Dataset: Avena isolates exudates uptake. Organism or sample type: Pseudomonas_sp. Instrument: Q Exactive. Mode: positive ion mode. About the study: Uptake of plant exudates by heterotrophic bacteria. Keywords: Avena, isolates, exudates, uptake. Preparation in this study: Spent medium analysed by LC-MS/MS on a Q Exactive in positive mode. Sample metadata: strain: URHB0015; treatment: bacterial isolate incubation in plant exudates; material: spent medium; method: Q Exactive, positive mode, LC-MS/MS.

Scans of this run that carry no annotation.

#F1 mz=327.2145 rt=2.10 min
mz = [98.9851,174.9927,251.0013,291.1964,295.2414,300.3123,309.2075,327.2152]
height = [13,7,3,2,1,1,1,100]

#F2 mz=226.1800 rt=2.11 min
mz = [67.0553,69.0708,81.0709,83.0864,93.0708,95.0863,97.1019,100.0767,107.0864,111.0812,114.0923,121.1020,125.0970,135.1176,163.1488,173.1328,180.1754,181.1593,181.1778,198.1866,208.1702,226.1810]
height = [4,3,12,9,4,7,6,2,9,2,2,8,2,3,21,4,35,9,2,10,2,100]

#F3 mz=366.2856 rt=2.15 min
mz = [57.0710,59.0503,71.0866,77.0606,83.0865,85.1022,87.0450,89.0607,103.0398,103.0763,107.0710,141.1279,147.1021,163.0972,165.1134,191.0918,209.1029,229.2180,303.2542,349.2597,350.2637,366.2860]
height = [15,16,24,7,8,28,19,12,48,14,4,7,33,63,12,20,57,12,6,100,10,9]

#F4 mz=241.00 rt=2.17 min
mz = [73.0294,177.1285,205.1222,213.9934,223.1445,223.9774,232.0043]
height = [5,5,6,100,9,53,65]

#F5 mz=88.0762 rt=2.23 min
mz = [70.0662,72.0454,88.0766]
height = [28,16,100]

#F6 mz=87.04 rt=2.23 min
mz = [70.0662]
height = [100]

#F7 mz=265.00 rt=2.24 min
mz = [223.9776,241.9884,256.0041]
height = [45,100,31]

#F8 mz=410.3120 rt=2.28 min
mz = [57.0710,59.0502,71.0866,83.0865,85.1021,89.0607,103.0398,103.0762,121.0867,131.0710,133.0866,141.1646,147.0667,207.1236,209.1388,229.2178,235.1181,253.1293,393.2855,393.3295,394.2887,410.3125]
height = [17,8,25,7,36,16,91,65,8,6,19,6,8,24,6,6,14,35,100,6,13,20]

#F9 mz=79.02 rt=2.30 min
mz = [61.0118,62.0197,62.9911,63.9989,79.0222]
height = [23,6,3,72,100]

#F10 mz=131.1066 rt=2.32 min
mz = [55.0554,57.0710,59.0503,60.0455,75.0453,86.0973,87.0449,91.0549,103.0547]
height = [8,73,100,5,4,4,5,3,16]

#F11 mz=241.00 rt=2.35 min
mz = [60.0455,73.0293,139.9158,168.0697,199.0949,213.9933,223.9777,232.0040,237.1840]
height = [7,14,4,5,19,100,59,72,3]

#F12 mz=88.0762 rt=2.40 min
mz = [70.0662,72.0455,88.0767]
height = [26,10,100]

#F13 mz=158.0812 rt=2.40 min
mz = [86.0975,98.0609,114.0558,126.0557,158.0821]
height = [7,7,15,100,65]

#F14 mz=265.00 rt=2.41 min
mz = [223.9777,241.9884,256.0042]
height = [44,100,33]

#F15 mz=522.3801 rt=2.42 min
mz = [161.1331,173.1334,175.1492,185.1332,187.1489,189.1653,203.1444,205.1599,223.1702,231.1391,249.1491,307.2296,393.2789,427.2856,433.3112,451.3246,469.3336,470.3361,487.3437,505.3545,506.3573,522.3817]
height = [4,5,14,6,13,9,5,25,23,11,13,17,11,11,5,36,100,13,54,99,16,78]

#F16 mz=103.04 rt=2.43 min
mz = [58.0663,59.0616,60.0585,60.0649,62.9301,66.0993,74.0609,96.8875,103.0398]
height = [8,19,7,18,7,1,2,1,100]

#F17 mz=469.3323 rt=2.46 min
mz = [95.0868,145.1026,147.1181,175.1486,183.0661,187.1495,191.1442,203.1447,205.1599,215.1447,223.1709,229.1606,231.1386,233.1543,411.2918,421.3128,427.2855,433.3137,439.3242,451.3228,452.3287,469.3340]
height = [2,2,5,2,4,6,12,5,5,4,5,5,4,12,4,2,2,4,7,22,4,100]

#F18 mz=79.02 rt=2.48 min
mz = [61.0118,62.0196,63.9988,79.0222]
height = [20,6,68,100]

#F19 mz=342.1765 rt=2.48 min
mz = [59.0503,103.0399,103.0762,117.0554,147.0657,161.0815,191.0926,265.1292,267.1444,279.1440,325.1508,342.1776]
height = [9,29,9,100,3,9,4,4,11,5,21,10]

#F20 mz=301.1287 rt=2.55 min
mz = [69.0346,83.0503,85.0294,111.0452,119.0499,129.0551,137.0603,147.0662,165.0765,265.1073,269.0934,283.1184,301.1320]
height = [14,4,4,9,100,22,5,8,9,5,3,4,6]

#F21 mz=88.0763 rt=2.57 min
mz = [59.0615,70.0298,70.0662,71.0695,72.0454,88.0766]
height = [1,1,25,1,21,100]

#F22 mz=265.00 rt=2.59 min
mz = [100.0401,129.0552,150.0782,223.9778,241.9884,256.0042]
height = [4,4,8,41,100,33]

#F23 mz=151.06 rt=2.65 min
mz = [58.0663,59.0741,80.0508,89.0608,92.0267,94.0424,104.0503,105.0583,108.0456,110.0370,120.0451,133.0529,134.0609,151.0636]
height = [5,3,13,7,3,7,23,31,11,6,69,88,100,87]

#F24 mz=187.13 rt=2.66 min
mz = [81.0344,83.0865,88.0225,105.0489,130.9390,142.0690,187.1271]
height = [3,12,93,3,3,6,100]

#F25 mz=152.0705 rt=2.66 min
mz = [58.0663,59.0741,80.0504,104.0503,105.0584,120.0452,121.0484,133.0529,134.0608,135.0642,152.0712]
height = [3,4,4,7,8,20,4,22,100,3,12]

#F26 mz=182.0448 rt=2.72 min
mz = [83.0864,95.0133,100.0512,108.0454,110.0607,136.0398,138.0553,154.0504,163.0507,164.0349,182.0457]
height = [1,5,4,11,7,17,2,22,2,43,100]

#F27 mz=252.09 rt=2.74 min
mz = [59.0503,98.9850,103.0398,117.0555,172.0398,190.0508,204.0663,205.0695,223.9779,241.9883,252.0874]
height = [6,24,4,7,33,6,100,7,5,9,41]

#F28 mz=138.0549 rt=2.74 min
mz = [65.0397,67.0553,69.0344,80.0505,81.0710,82.0660,83.0864,93.0342,93.0710,95.0500,110.0608,111.0448,120.0451,121.0532,121.0661,138.0555]
height = [3,7,3,3,3,10,2,4,3,2,66,48,13,4,2,100]

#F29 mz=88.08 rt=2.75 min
mz = [70.0661,72.0455,88.0766]
height = [26,4,100]

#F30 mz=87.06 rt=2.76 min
mz = [59.0614,70.0298,70.0662,87.0562]
height = [2,1,22,100]

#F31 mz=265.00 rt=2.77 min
mz = [72.0455,99.0561,223.9777,241.9883,256.0041]
height = [4,15,45,100,34]

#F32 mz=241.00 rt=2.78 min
mz = [60.0456,73.0296,213.9935,223.9780,232.0041]
height = [4,6,100,47,61]

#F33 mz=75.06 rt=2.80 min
mz = [58.0299,75.0563]
height = [100,38]

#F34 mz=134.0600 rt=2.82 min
mz = [53.0397,78.0474,79.0553,91.0552,104.0504,105.0346,105.0582,106.0660,107.0500,107.0692,109.0658,116.0503,120.0451,124.0525,132.0452,134.0607]
height = [1,1,8,17,4,2,1,30,1,1,2,12,1,1,1,100]

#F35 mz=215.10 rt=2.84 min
mz = [74.0974,83.0613,155.0824]
height = [62,100,15]

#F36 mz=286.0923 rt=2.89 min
mz = [60.0455,85.0294,112.0400,154.0507,155.0585,166.0506,180.0667,181.0784,184.1705,190.0508,232.0608,250.0724,262.2071,268.0547,268.0826,286.0932]
height = [4,3,3,4,3,20,8,2,9,3,3,8,2,2,36,100]

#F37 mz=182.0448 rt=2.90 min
mz = [71.0501,95.0138,100.0514,108.0452,110.0610,136.0399,138.0558,154.0505,163.0509,164.0347,165.0388,165.0668,182.0456]
height = [3,6,3,9,8,16,1,25,4,44,1,3,100]

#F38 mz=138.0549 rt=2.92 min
mz = [55.0189,65.0396,67.0552,69.0346,79.0550,80.0502,82.0660,83.0613,83.0867,93.0343,95.0864,96.0454,110.0609,111.0448,120.0453,121.0529,136.0391,138.0555]
height = [2,8,10,3,2,3,12,3,3,7,2,2,66,54,18,2,2,100]

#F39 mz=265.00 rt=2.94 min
mz = [223.9777,241.9883,256.0041]
height = [40,100,37]

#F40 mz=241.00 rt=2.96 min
mz = [103.0758,196.9665,213.9932,223.9776,232.0038]
height = [6,4,100,53,61]

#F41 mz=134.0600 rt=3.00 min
mz = [53.0396,79.0552,91.0551,104.0504,105.0343,106.0659,107.0692,109.0655,116.0502,134.0606]
height = [2,9,17,4,1,30,1,2,11,100]

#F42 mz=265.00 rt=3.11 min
mz = [223.9777,241.9884,256.0041]
height = [43,100,34]

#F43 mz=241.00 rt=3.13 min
mz = [213.9936,218.1922,223.9777,232.0041]
height = [100,4,62,71]

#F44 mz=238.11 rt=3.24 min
mz = [59.0502,72.0455,80.9632,89.0608,101.0611,103.0400,104.0430,223.0501,238.1085]
height = [2,2,1,2,1,35,2,1,100]

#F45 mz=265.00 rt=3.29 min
mz = [223.9780,241.9886,256.0043]
height = [43,100,33]

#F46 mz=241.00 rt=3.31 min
mz = [98.0938,181.8100,184.1393,213.9935,223.9777,232.0042]
height = [4,3,4,100,56,80]

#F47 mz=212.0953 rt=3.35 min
mz = [56.9721,88.0767,90.0925,116.0704,123.0117,195.0778,212.0961]
height = [1,4,4,1,1,1,100]

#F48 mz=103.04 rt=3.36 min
mz = [58.0663,59.0615,60.0586,60.0649,62.9304,72.0451,74.0611,103.0399]
height = [13,66,22,75,6,7,12,100]

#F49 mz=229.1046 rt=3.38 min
mz = [83.0864,126.0557,128.0721,170.0817,215.0670,229.1044]
height = [9,7,8,19,25,100]

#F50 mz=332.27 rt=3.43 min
mz = [70.9618,119.9745,179.0712,273.1996,296.2964,332.2730]
height = [1,1,2,3,14,100]

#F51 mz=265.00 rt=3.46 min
mz = [223.9778,241.9886,256.0043]
height = [45,100,36]

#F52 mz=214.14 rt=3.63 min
mz = [62.0436,65.0738,74.0975,88.0767,89.0797,116.0534,196.0995,214.1423]
height = [1,1,3,10,1,1,1,100]

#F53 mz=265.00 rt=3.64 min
mz = [223.9776,241.9884,256.0040]
height = [42,100,35]

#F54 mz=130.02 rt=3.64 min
mz = [69.9934,87.0198]
height = [16,100]

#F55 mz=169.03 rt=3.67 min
mz = [53.9445,64.9783,83.0226,95.8729,138.9652,150.0568,151.0870,152.0072,169.0334]
height = [6,5,11,6,6,6,8,100,7]

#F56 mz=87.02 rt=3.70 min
mz = [69.9934,70.0662,87.0199]
height = [100,49,56]

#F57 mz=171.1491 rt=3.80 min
mz = [72.0455,83.0867,89.0719,171.1501]
height = [24,6,52,100]

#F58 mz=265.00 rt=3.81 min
mz = [196.9669,223.9778,241.9885,256.0042]
height = [3,46,100,33]

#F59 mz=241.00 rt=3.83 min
mz = [60.0455,213.9933,223.9776,232.0039]
height = [10,100,48,62]

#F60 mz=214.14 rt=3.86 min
mz = [74.0975,88.0766,142.8689,197.1299,199.0714,214.1426]
height = [3,7,1,5,1,100]

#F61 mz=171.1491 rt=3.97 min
mz = [72.0455,83.0866,89.0719,114.9624,171.1500]
height = [26,5,49,2,100]

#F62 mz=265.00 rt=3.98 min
mz = [223.9778,241.9885,256.0041]
height = [43,100,33]

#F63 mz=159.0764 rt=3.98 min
mz = [55.0302,56.9525,57.0348,58.0662,60.0457,68.0505,69.0456,72.0456,81.0456,86.0612,90.0560,93.0456,95.0609,96.0453,99.0559,114.0559,123.0560,124.0592,132.0663,141.0666,142.0700,159.0772]
height = [3,2,3,6,12,6,6,4,7,4,6,64,12,17,4,26,74,6,55,60,4,100]
